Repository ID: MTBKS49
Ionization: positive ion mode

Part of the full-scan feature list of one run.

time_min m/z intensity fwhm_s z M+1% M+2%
0.57 177.054 3.3e1 8 - - -
0.57 126.971 2.5e1 4 - - -
0.58 384.839 5.3e1 7 - - -
0.58 385.839 4.9e1 13 - - -
0.58 185.986 4.5e1 20 - - -
0.58 381.836 3.7e1 6 - - -
0.58 183.962 2.8e1 6 - - -
0.59 380.838 6.0e1 12 - - -
0.59 281.049 6.0e1 12 - - -
0.59 102.092 2.3e1 2 - - -
0.60 297.080 8.6e1 37 - - -
0.60 119.961 2.3e1 4 - - -
0.62 188.974 3.2e1 6 - - -
0.62 155.971 2.6e1 6 - - -
0.63 125.965 4.7e1 5 - - -
0.63 381.839 3.9e1 3 - - -
0.63 378.839 3.3e1 5 - - -
0.63 146.957 3.2e1 12 - - -
0.63 379.835 3.5e1 3 - - -
0.63 223.060 3.2e1 6 - - -
0.63 388.840 2.8e1 6 - - -
0.63 156.967 2.5e1 3 - - -
0.64 186.954 8.0e1 8 - - -
0.64 144.963 4.2e1 3 - - -
0.64 142.959 3.2e1 8 - - -
0.64 298.078 2.3e1 8 - - -
0.66 297.078 6.2e1 3 - - -
0.66 382.838 5.7e1 5 - - -
0.66 103.963 4.3e1 10 - - -
0.66 149.024 2.8e1 2 - - -
0.68 230.887 7.4e1 4 - - -
0.70 413.867 7.4e1 4 - - -
0.70 100.028 5.5e1 4 - - -
0.71 382.920 8.7e1 4 - - -
0.71 418.869 8.5e1 4 - - -
0.71 255.938 6.9e1 5 - - -
0.71 318.868 6.4e1 4 - - -
0.71 706.773 5.5e1 3 - - -
0.71 129.020 5.2e1 5 - - -
0.71 811.747 5.0e1 4 - - -
